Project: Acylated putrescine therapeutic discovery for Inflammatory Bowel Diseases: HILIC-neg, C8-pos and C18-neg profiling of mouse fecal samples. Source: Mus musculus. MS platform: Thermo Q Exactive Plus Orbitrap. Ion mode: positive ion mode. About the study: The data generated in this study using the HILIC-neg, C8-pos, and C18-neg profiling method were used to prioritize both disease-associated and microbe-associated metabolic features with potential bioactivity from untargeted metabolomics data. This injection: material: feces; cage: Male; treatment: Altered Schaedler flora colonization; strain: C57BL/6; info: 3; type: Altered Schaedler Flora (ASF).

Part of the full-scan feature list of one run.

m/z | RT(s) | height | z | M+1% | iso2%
501.355 | 262 | 9.8e5 | 1 | 31 | 5
394.329 | 263 | 1.3e6 | 1 | 24 | -
468.308 | 263 | 4.6e5 | 1 | 21 | -
308.219 | 263 | 6.6e5 | - | - | -
328.266 | 263 | 5.5e5 | - | - | -
497.324 | 263 | 3.8e5 | 1 | 29 | -
417.296 | 264 | 3.9e5 | - | - | -
529.458 | 264 | 3.7e5 | 1 | 45 | -
342.300 | 264 | 2.3e5 | - | - | -
363.337 | 264 | 6.3e5 | - | - | -
535.354 | 265 | 1.4e6 | 1 | 35 | -
338.245 | 265 | 8.5e5 | 1 | 21 | 8
240.232 | 265 | 6.7e5 | - | - | -
299.222 | 265 | 4.0e5 | - | - | -
514.374 | 265 | 3.8e5 | - | - | -
451.389 | 265 | 3.8e5 | 1 | 34 | -
498.345 | 265 | 3.2e5 | - | - | -
256.300 | 266 | 1.2e6 | - | - | -
389.112 | 266 | 3.3e5 | 1 | 30 | -
518.324 | 266 | 9.1e5 | - | - | -
297.082 | 266 | 3.5e5 | - | - | -
608.409 | 266 | 3.0e5 | 2 | 53 | -
326.378 | 266 | 2.3e5 | - | - | -
453.298 | 266 | 5.9e5 | 1 | 32 | -
478.293 | 266 | 2.7e5 | 1 | 24 | -
392.313 | 267 | 9.3e5 | 1 | 25 | -
519.327 | 267 | 2.6e5 | 1 | 27 | -
308.295 | 267 | 2.3e5 | - | - | -
370.331 | 267 | 6.2e5 | 1 | 21 | -
346.331 | 267 | 5.9e5 | 1 | 23 | -
631.921 | 267 | 3.0e5 | 2 | 74 | -
261.242 | 267 | 3.0e5 | 1 | 20 | -
357.300 | 267 | 4.1e5 | 1 | 24 | -
448.363 | 268 | 2.3e5 | 1 | 38 | -
413.349 | 268 | 3.0e5 | - | - | -
448.342 | 268 | 3.0e5 | 1 | 38 | -
404.337 | 268 | 2.7e5 | 1 | 27 | -
583.255 | 268 | 2.6e5 | 1 | 36 | -
394.329 | 269 | 1.4e6 | 1 | 31 | -
513.370 | 269 | 1.4e6 | 2 | 51 | -
579.408 | 269 | 1.0e6 | 2 | 64 | -
316.285 | 269 | 9.2e5 | 1 | 24 | -
601.421 | 269 | 7.3e5 | 2 | 73 | -
402.358 | 269 | 5.6e5 | 1 | 22 | -
623.434 | 269 | 4.5e5 | 2 | 60 | -
529.458 | 269 | 4.4e5 | - | - | -
245.226 | 269 | 3.2e5 | 1 | 15 | -
460.829 | 269 | 2.6e5 | 2 | 47 | -
535.382 | 269 | 1.3e6 | 2 | 54 | -
557.395 | 269 | 1.3e6 | 2 | 57 | -
344.352 | 269 | 1.2e6 | 1 | 23 | -
272.258 | 269 | 9.1e5 | 1 | 18 | -
345.229 | 269 | 3.8e5 | - | - | -
645.446 | 269 | 2.3e5 | 1 | 27 | -
491.356 | 269 | 9.3e5 | 1 | 26 | -
294.240 | 269 | 4.4e5 | - | - | -
371.162 | 270 | 4.3e5 | - | - | -
434.363 | 270 | 3.5e5 | 1 | 34 | -
237.075 | 270 | 1.2e6 | 1 | 6 | -
491.858 | 270 | 4.9e5 | 1 | 11 | -
306.277 | 270 | 6.8e5 | 1 | 21 | -
410.324 | 271 | 1.1e6 | 1 | 20 | 6
270.243 | 271 | 5.9e5 | 1 | 18 | -
250.178 | 271 | 3.9e5 | - | - | -
331.224 | 271 | 7.5e5 | - | - | -
494.324 | 271 | 4.9e5 | 1 | 28 | -
653.934 | 271 | 2.9e5 | 2 | 86 | -
340.284 | 271 | 2.4e5 | 1 | 36 | -
485.346 | 271 | 2.3e5 | - | - | -
348.287 | 271 | 4.1e5 | - | - | -
419.277 | 271 | 4.1e5 | 1 | 32 | -
463.303 | 271 | 3.0e5 | 1 | 31 | -
429.297 | 271 | 2.9e5 | - | - | -
473.324 | 271 | 2.5e5 | - | - | -
409.331 | 271 | 2.4e5 | - | - | -
428.337 | 271 | 2.4e5 | 1 | 31 | -
441.321 | 272 | 6.2e5 | 1 | 28 | -
227.128 | 272 | 4.8e5 | - | - | -
409.271 | 272 | 3.3e5 | 1 | 30 | -
349.181 | 272 | 6.7e5 | - | - | -
431.313 | 272 | 4.8e5 | 1 | 25 | -
313.273 | 273 | 1.2e6 | 1 | 21 | -
237.164 | 273 | 4.5e5 | 1 | 24 | -
358.331 | 273 | 2.4e5 | - | - | -
360.362 | 274 | 4.8e5 | 1 | 32 | -
637.429 | 274 | 3.6e5 | - | - | -
527.366 | 274 | 3.0e5 | 2 | 60 | -
368.316 | 274 | 7.5e5 | 1 | 24 | -
766.531 | 274 | 3.3e5 | 1 | 52 | -
422.324 | 274 | 3.1e5 | - | - | -
616.444 | 274 | 2.4e5 | 2 | 75 | -
336.287 | 274 | 1.3e6 | 1 | 22 | -
678.479 | 274 | 1.0e6 | 1 | 39 | 14
390.298 | 274 | 5.8e5 | 1 | 24 | -
326.305 | 274 | 3.4e5 | - | - | -
252.045 | 274 | 2.5e5 | - | - | -
635.456 | 275 | 7.9e5 | - | - | -
637.931 | 275 | 2.7e5 | - | - | -
594.431 | 275 | 2.3e5 | - | - | -
314.305 | 275 | 8.9e5 | - | - | -
722.505 | 275 | 5.5e5 | 1 | 41 | 10
449.154 | 275 | 7.7e5 | - | - | -
363.289 | 275 | 3.2e5 | 1 | 25 | -
385.271 | 275 | 2.6e5 | 1 | 24 | -
330.300 | 276 | 1.0e6 | 1 | 20 | -
309.240 | 276 | 3.2e5 | 1 | 20 | -
497.360 | 276 | 8.6e5 | - | - | -
482.324 | 276 | 6.8e5 | - | - | -
238.067 | 276 | 5.5e5 | - | - | -
366.298 | 276 | 3.0e5 | 1 | 33 | -
660.942 | 276 | 3.7e5 | 2 | 81 | -
652.454 | 277 | 4.0e5 | - | - | -
440.278 | 277 | 3.2e5 | 1 | 30 | -
586.416 | 278 | 1.2e6 | 2 | 58 | -
630.442 | 278 | 6.9e5 | 2 | 76 | -
439.365 | 278 | 4.7e5 | 1 | 30 | -
544.341 | 278 | 2.4e5 | 1 | 36 | -
564.403 | 278 | 1.3e6 | 2 | 59 | -
498.865 | 278 | 6.3e5 | - | - | -
346.331 | 278 | 4.5e5 | - | - | -
543.393 | 278 | 2.9e5 | - | - | -
608.429 | 279 | 9.2e5 | 2 | 74 | -
379.284 | 279 | 3.6e5 | 1 | 28 | -
542.390 | 279 | 1.3e6 | 2 | 62 | -
555.293 | 279 | 8.3e5 | 1 | 29 | -
520.376 | 279 | 8.2e5 | 1 | 21 | -
312.253 | 279 | 5.5e5 | 1 | 19 | -
573.303 | 279 | 5.0e5 | - | - | -
652.956 | 279 | 2.4e5 | - | - | -
498.364 | 279 | 1.2e6 | 1 | 22 | -
295.227 | 279 | 2.9e5 | - | - | -
409.343 | 279 | 2.6e5 | 1 | 38 | -
391.224 | 279 | 2.4e5 | 1 | 35 | -
682.954 | 280 | 3.6e5 | 2 | 80 | -
539.321 | 280 | 9.9e5 | 1 | 18 | -
427.321 | 280 | 9.8e5 | 1 | 34 | -
462.357 | 280 | 6.1e5 | - | - | -
335.258 | 280 | 5.6e5 | 1 | 20 | -
347.279 | 280 | 3.0e5 | - | - | -
314.269 | 280 | 2.9e5 | 1 | 26 | -
476.373 | 280 | 2.3e5 | 1 | 38 | -
520.879 | 280 | 5.8e5 | 1 | 13 | -
261.221 | 280 | 5.1e5 | 1 | 23 | -
269.247 | 280 | 5.1e5 | - | - | -
455.193 | 280 | 3.5e5 | 1 | 27 | -
384.260 | 280 | 3.4e5 | 1 | 26 | -
387.205 | 281 | 6.0e5 | 1 | 19 | -
457.239 | 281 | 2.8e5 | - | - | -
685.482 | 281 | 2.7e5 | 1 | 35 | -
229.216 | 281 | 9.5e5 | 1 | 16 | -
630.511 | 281 | 8.1e5 | 1 | 42 | 10
653.478 | 281 | 3.7e5 | 1 | 50 | -
329.249 | 281 | 3.1e5 | 1 | 25 | -
634.473 | 281 | 3.0e5 | - | - | -
343.265 | 281 | 2.7e5 | - | - | -
644.526 | 281 | 2.5e5 | 1 | 44 | -
360.291 | 281 | 1.4e6 | 1 | 23 | -
351.231 | 281 | 8.3e5 | 1 | 22 | -
384.311 | 281 | 6.4e5 | - | - | -
671.537 | 281 | 5.6e5 | 1 | 45 | -
345.279 | 281 | 4.8e5 | - | - | -
359.295 | 281 | 3.8e5 | - | - | -
452.284 | 281 | 3.8e5 | 1 | 24 | -
243.232 | 281 | 3.1e5 | - | - | -
365.246 | 281 | 2.9e5 | - | - | -
369.242 | 281 | 2.5e5 | - | - | -
556.442 | 282 | 7.7e5 | 1 | 32 | -
393.222 | 282 | 3.7e5 | 1 | 24 | -
350.235 | 282 | 2.3e5 | - | - | -
401.221 | 282 | 3.0e5 | - | - | -
427.267 | 282 | 4.7e5 | 1 | 27 | -
350.303 | 282 | 3.7e5 | - | - | -
265.252 | 282 | 1.4e6 | 1 | 18 | -
422.311 | 282 | 3.1e5 | - | - | -
310.310 | 282 | 2.5e5 | - | - | -
275.258 | 283 | 8.0e5 | 1 | 19 | -
379.238 | 283 | 4.5e5 | 1 | 34 | -
332.316 | 283 | 3.2e5 | 1 | 19 | -
247.242 | 283 | 2.7e5 | - | - | -
479.296 | 283 | 2.6e5 | - | - | -
336.311 | 283 | 8.1e5 | 1 | 19 | -
363.310 | 283 | 6.9e5 | 1 | 21 | -
319.284 | 283 | 6.4e5 | - | - | -
318.300 | 283 | 6.3e5 | 1 | 21 | -
645.466 | 283 | 3.0e5 | 1 | 34 | -
578.400 | 283 | 2.8e5 | 2 | 77 | -
623.452 | 283 | 2.6e5 | 2 | 50 | -
478.293 | 283 | 8.0e5 | - | - | -
407.336 | 283 | 2.9e5 | 1 | 25 | -
667.478 | 284 | 2.4e5 | - | - | -
556.387 | 284 | 3.1e5 | 2 | 74 | -
500.358 | 284 | 2.8e5 | - | - | -
399.358 | 284 | 4.9e5 | - | - | -
666.450 | 284 | 4.0e5 | 2 | 68 | -
456.332 | 285 | 3.7e5 | - | - | -
569.339 | 285 | 3.7e5 | 1 | 37 | -
421.340 | 285 | 2.6e5 | - | - | -
584.395 | 285 | 3.3e5 | 1 | 31 | 40
351.180 | 285 | 2.7e5 | - | - | -
311.258 | 285 | 2.5e5 | - | - | -
479.313 | 285 | 2.5e5 | - | - | -
523.245 | 286 | 7.4e5 | 1 | 33 | -
511.286 | 286 | 3.8e5 | 1 | 37 | -
689.962 | 286 | 3.8e5 | 2 | 76 | -
600.468 | 286 | 3.7e5 | - | - | -
558.379 | 286 | 3.3e5 | 1 | 38 | -
467.279 | 286 | 2.8e5 | - | - | -
412.305 | 286 | 2.3e5 | 1 | 31 | -
472.363 | 286 | 7.2e5 | - | - | -
527.316 | 286 | 4.6e5 | - | - | -
428.337 | 286 | 7.6e5 | 1 | 33 | -
351.250 | 286 | 4.1e5 | 1 | 16 | -
385.178 | 287 | 2.8e5 | 1 | 26 | -
402.394 | 287 | 2.4e5 | 1 | 22 | -
363.196 | 288 | 3.6e5 | 1 | 18 | -
365.305 | 288 | 5.7e5 | 1 | 22 | -
659.463 | 288 | 5.2e5 | 2 | 81 | -
681.475 | 288 | 3.0e5 | 2 | 74 | -
237.075 | 289 | 1.1e6 | - | - | -
449.154 | 289 | 7.0e5 | - | - | -
312.362 | 289 | 4.3e5 | 1 | 23 | -
711.975 | 289 | 4.2e5 | 1 | 39 | -
593.424 | 289 | 1.3e6 | 2 | 63 | -
615.437 | 289 | 9.8e5 | 2 | 72 | -
637.450 | 289 | 8.3e5 | 2 | 75 | -
527.385 | 289 | 7.0e5 | 2 | 60 | -
238.067 | 289 | 4.7e5 | 1 | 14 | -
481.329 | 289 | 4.3e5 | 1 | 31 | -
571.411 | 289 | 1.1e6 | 2 | 64 | -
638.453 | 290 | 2.5e5 | - | - | -
298.274 | 290 | 6.4e5 | 1 | 21 | -
712.477 | 290 | 3.1e5 | 1 | 23 | -
252.045 | 290 | 2.6e5 | - | - | -
358.331 | 290 | 8.6e5 | 1 | 22 | -
288.922 | 290 | 2.7e5 | - | - | -
549.398 | 291 | 6.2e5 | 2 | 60 | -
586.309 | 292 | 6.5e5 | 1 | 30 | -
382.343 | 292 | 3.0e5 | 1 | 28 | -
390.278 | 292 | 2.5e5 | - | - | -
501.355 | 293 | 5.6e5 | - | - | -
410.374 | 293 | 4.4e5 | 1 | 24 | -
362.245 | 293 | 3.6e5 | 1 | 22 | -
534.296 | 293 | 3.5e5 | 1 | 38 | -
580.292 | 293 | 3.1e5 | 1 | 29 | -
417.336 | 293 | 3.1e5 | - | - | -
585.408 | 293 | 2.9e5 | 1 | 41 | -
476.275 | 293 | 2.7e5 | 1 | 32 | -
314.342 | 293 | 1.3e6 | 1 | 24 | -
607.421 | 293 | 3.0e5 | 2 | 75 | -
452.373 | 293 | 3.0e5 | - | - | -
674.486 | 293 | 2.8e5 | 1 | 29 | -
386.362 | 294 | 6.7e5 | - | - | -
457.329 | 294 | 1.2e6 | 1 | 30 | -
408.345 | 294 | 8.5e5 | 1 | 25 | -
285.221 | 294 | 3.0e5 | - | - | -
350.303 | 294 | 2.3e5 | - | - | -
336.251 | 294 | 5.2e5 | - | - | -
695.471 | 294 | 3.4e5 | 2 | 89 | -
466.329 | 295 | 2.4e5 | 1 | 25 | -
652.473 | 295 | 3.2e5 | 1 | 27 | -
280.263 | 296 | 6.4e5 | 1 | 20 | -
718.984 | 296 | 4.0e5 | 2 | 87 | -
268.263 | 296 | 3.1e5 | 1 | 20 | -
302.245 | 296 | 2.4e5 | - | - | -
552.333 | 296 | 2.9e5 | - | - | -
374.363 | 297 | 5.0e5 | 1 | 24 | -
392.313 | 297 | 6.9e5 | 1 | 22 | -
404.266 | 297 | 2.9e5 | - | - | -
334.295 | 298 | 7.9e5 | 1 | 18 | -
710.497 | 298 | 3.3e5 | 1 | 38 | -
403.305 | 298 | 2.8e5 | 1 | 40 | -
701.514 | 298 | 2.7e5 | 1 | 40 | -
507.224 | 298 | 3.7e5 | 1 | 26 | -
693.527 | 298 | 3.4e5 | 1 | 57 | -
421.273 | 298 | 8.6e5 | - | - | -
430.389 | 298 | 8.5e5 | 1 | 29 | -
281.247 | 298 | 7.3e5 | 1 | 21 | -
265.252 | 298 | 3.5e5 | - | - | -
732.547 | 298 | 3.4e5 | 1 | 19 | -
734.574 | 298 | 1.1e6 | 1 | 53 | 14
397.311 | 298 | 7.6e5 | - | - | -
439.236 | 298 | 5.7e5 | 1 | 28 | -
688.985 | 298 | 5.1e5 | 1 | 15 | -
738.533 | 298 | 5.0e5 | - | - | -
445.253 | 298 | 4.8e5 | 1 | 29 | -
775.600 | 298 | 4.5e5 | 1 | 54 | -
504.316 | 298 | 3.4e5 | 1 | 33 | -
384.347 | 298 | 3.1e5 | - | - | -
453.253 | 298 | 2.9e5 | 1 | 31 | -
526.431 | 299 | 9.4e5 | 1 | 25 | -
411.327 | 299 | 5.1e5 | - | - | -
740.996 | 299 | 4.8e5 | 2 | 75 | -
402.267 | 299 | 3.6e5 | - | - | -
509.271 | 299 | 3.4e5 | 1 | 32 | -
748.590 | 299 | 3.2e5 | 1 | 49 | -
412.390 | 299 | 2.4e5 | - | - | -
376.318 | 299 | 1.4e6 | - | - | -
644.458 | 299 | 9.9e5 | 2 | 82 | -
731.543 | 299 | 6.4e5 | - | - | -
381.280 | 299 | 2.8e5 | - | - | -
733.577 | 299 | 2.4e5 | - | - | -
403.262 | 299 | 1.2e6 | - | - | -
666.471 | 299 | 7.8e5 | 2 | 89 | -
570.458 | 299 | 5.0e5 | 1 | 30 | -
400.378 | 299 | 4.7e5 | 1 | 27 | -
600.432 | 299 | 1.2e6 | 2 | 60 | -
622.445 | 299 | 1.2e6 | 2 | 74 | -
417.278 | 299 | 3.9e5 | - | - | -
688.483 | 300 | 5.4e5 | - | - | -
377.325 | 300 | 5.1e5 | 1 | 23 | -
350.326 | 300 | 6.3e5 | 1 | 27 | -
439.382 | 300 | 5.4e5 | 1 | 13 | -
333.300 | 300 | 4.2e5 | - | - | -
401.266 | 300 | 3.8e5 | - | - | -
289.273 | 300 | 3.7e5 | 1 | 21 | -
462.298 | 300 | 3.7e5 | 1 | 34 | -
556.406 | 301 | 5.4e5 | 2 | 54 | -
578.419 | 301 | 5.5e5 | - | - | -
322.272 | 302 | 7.5e5 | 1 | 19 | -
578.920 | 302 | 3.8e5 | 2 | 47 | -
437.303 | 302 | 2.5e5 | 1 | 28 | -
368.259 | 302 | 4.7e5 | 1 | 25 | -
636.442 | 302 | 3.1e5 | - | - | -
459.344 | 303 | 8.5e5 | 1 | 29 | -
437.362 | 303 | 6.0e5 | - | - | -
371.101 | 303 | 3.4e5 | 1 | 28 | -
435.347 | 303 | 2.3e5 | 1 | 29 | -
317.179 | 303 | 1.1e6 | 1 | 21 | -
346.278 | 303 | 5.8e5 | 1 | 23 | 32
279.232 | 303 | 3.8e5 | - | - | -
617.385 | 303 | 3.1e5 | 1 | 44 | -
311.256 | 303 | 2.4e5 | - | - | -
480.309 | 304 | 8.7e5 | 1 | 25 | -
328.267 | 304 | 8.1e5 | - | - | -
379.321 | 304 | 3.3e5 | 1 | 30 | -
320.257 | 304 | 3.1e5 | - | - | -
725.523 | 304 | 2.5e5 | - | - | -
399.182 | 304 | 2.5e5 | - | - | -
323.196 | 304 | 9.9e5 | 1 | 22 | -
385.166 | 304 | 5.8e5 | 1 | 22 | -
724.492 | 304 | 3.5e5 | 2 | 79 | -
391.183 | 304 | 2.6e5 | 1 | 25 | -
703.508 | 304 | 2.6e5 | 1 | 40 | -
595.403 | 304 | 2.5e5 | 1 | 33 | -
297.262 | 304 | 8.8e5 | - | - | -
681.494 | 304 | 3.3e5 | 2 | 61 | -
469.346 | 305 | 1.4e6 | 1 | 31 | -
748.005 | 305 | 3.6e5 | 2 | 78 | -
614.429 | 305 | 2.9e5 | 2 | 81 | -
287.306 | 305 | 5.8e5 | 1 | 20 | -
453.154 | 305 | 2.9e5 | 1 | 24 | -
511.520 | 305 | 1.1e6 | 1 | 35 | 8
533.502 | 305 | 7.1e5 | 1 | 42 | -
294.219 | 305 | 3.3e5 | - | - | -
491.328 | 305 | 1.3e6 | 1 | 31 | -
413.303 | 305 | 4.6e5 | 1 | 28 | -
238.067 | 305 | 4.1e5 | - | - | -
391.321 | 306 | 1.1e6 | 1 | 26 | -
428.374 | 306 | 9.2e5 | - | - | -
354.337 | 306 | 7.8e5 | 1 | 25 | -
252.046 | 306 | 2.8e5 | - | - | -
449.154 | 306 | 4.3e5 | 1 | 26 | -
429.377 | 306 | 2.6e5 | - | - | -
467.327 | 306 | 2.3e5 | - | - | -
608.523 | 308 | 6.7e5 | 1 | 39 | -
427.303 | 308 | 4.2e5 | 1 | 25 | -
770.018 | 308 | 3.0e5 | - | - | -
372.347 | 308 | 4.4e5 | 1 | 25 | -
472.348 | 309 | 8.8e5 | 1 | 19 | -
270.279 | 309 | 9.6e5 | - | - | -
466.389 | 309 | 3.7e5 | - | - | -
679.418 | 309 | 2.3e5 | - | - | -
600.325 | 309 | 2.7e5 | - | - | -
594.309 | 309 | 2.4e5 | 1 | 29 | -
449.303 | 309 | 3.3e5 | 1 | 38 | -
484.348 | 309 | 2.9e5 | 3 | 83 | -
770.519 | 309 | 2.8e5 | 2 | 59 | -
673.479 | 310 | 9.5e5 | 2 | 60 | -
431.352 | 310 | 7.5e5 | 1 | 30 | -
629.453 | 310 | 1.0e6 | - | - | -
717.504 | 310 | 4.5e5 | 2 | 94 | -
499.023 | 310 | 2.4e5 | - | - | -
315.232 | 310 | 2.3e5 | 1 | 34 | -
651.466 | 310 | 1.3e6 | 2 | 70 | -
407.316 | 310 | 8.1e5 | 1 | 27 | -
393.278 | 310 | 3.9e5 | - | - | -
739.518 | 310 | 2.7e5 | - | - | -
379.262 | 311 | 1.2e6 | 1 | 19 | -
709.540 | 311 | 1.1e6 | 1 | 42 | -
695.492 | 311 | 8.0e5 | 2 | 65 | -
480.317 | 311 | 7.6e5 | - | - | -
485.271 | 311 | 5.6e5 | - | - | -
397.273 | 311 | 4.5e5 | 1 | 19 | -
497.240 | 311 | 4.0e5 | - | - | -
700.589 | 311 | 1.3e6 | 1 | 38 | -
421.253 | 311 | 1.1e6 | 1 | 21 | -
483.224 | 311 | 7.2e5 | - | - | -
401.342 | 311 | 5.1e5 | - | - | -
585.426 | 311 | 4.4e5 | - | - | -
699.593 | 311 | 4.3e5 | - | - | -
